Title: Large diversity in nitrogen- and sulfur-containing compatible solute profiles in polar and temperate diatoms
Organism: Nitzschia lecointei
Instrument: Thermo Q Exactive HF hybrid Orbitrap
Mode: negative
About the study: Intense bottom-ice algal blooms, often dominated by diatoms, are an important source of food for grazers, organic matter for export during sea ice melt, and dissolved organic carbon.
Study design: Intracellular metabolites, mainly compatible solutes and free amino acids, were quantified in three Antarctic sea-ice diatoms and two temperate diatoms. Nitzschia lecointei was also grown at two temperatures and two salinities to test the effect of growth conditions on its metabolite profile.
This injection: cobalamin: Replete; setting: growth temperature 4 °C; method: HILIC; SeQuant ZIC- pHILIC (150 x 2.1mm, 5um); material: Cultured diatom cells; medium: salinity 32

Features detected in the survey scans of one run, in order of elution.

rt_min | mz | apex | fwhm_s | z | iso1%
9.37 | 225.089 | 5.8e4 | 20 | - | -
9.37 | 233.155 | 4.3e4 | 19 | - | -
9.39 | 173.046 | 6.4e4 | 9 | - | -
9.39 | 216.089 | 4.1e4 | 8 | - | -
9.39 | 160.051 | 3.9e4 | 10 | - | -
9.40 | 79.956 | 5.0e5 | 5 | - | -
9.40 | 123.948 | 6.3e4 | 19 | - | -
9.40 | 190.073 | 4.0e4 | 8 | - | -
9.40 | 389.543 | 3.1e4 | 6 | - | -
9.42 | 187.097 | 3.8e5 | 17 | - | -
9.42 | 195.976 | 1.7e5 | 24 | - | -
9.42 | 87.971 | 1.7e5 | 24 | - | -
9.42 | 105.018 | 1.7e5 | 23 | - | -
9.42 | 133.886 | 1.6e5 | 22 | - | -
9.42 | 89.969 | 1.3e5 | 18 | - | -
9.42 | 144.969 | 6.5e4 | 15 | - | -
9.42 | 99.007 | 5.9e4 | 9 | - | -
9.43 | 153.525 | 7.9e4 | 4 | - | -
9.45 | 155.016 | 6.4e5 | 6 | - | -
9.45 | 134.883 | 2.5e5 | 25 | - | -
9.46 | 193.979 | 1.3e5 | 24 | - | -
9.46 | 211.001 | 8.3e4 | 15 | - | -
9.46 | 149.986 | 4.8e4 | 10 | - | -
9.48 | 110.925 | 3.1e5 | 32 | - | -
9.48 | 153.982 | 1.2e5 | 11 | - | -
9.48 | 73.028 | 4.1e4 | 16 | - | -
9.49 | 184.007 | 3.4e5 | 96 | - | -
9.49 | 224.972 | 2.3e5 | 18 | - | -
9.49 | 262.933 | 1.5e5 | 7 | - | -
9.49 | 249.938 | 1.4e5 | 12 | - | -
9.49 | 66.009 | 1.4e5 | 12 | - | -
9.49 | 232.925 | 1.3e5 | 24 | - | -
9.49 | 136.990 | 1.1e5 | 14 | - | -
9.49 | 226.969 | 8.8e4 | 14 | - | -
9.51 | 145.051 | 5.2e5 | 6 | - | -
9.51 | 131.035 | 4.3e5 | 5 | - | -
9.51 | 168.012 | 3.6e5 | 15 | - | -
9.51 | 211.977 | 3.4e5 | 15 | - | -
9.51 | 209.976 | 3.2e5 | 8 | - | -
9.51 | 118.040 | 3.0e5 | 6 | - | -
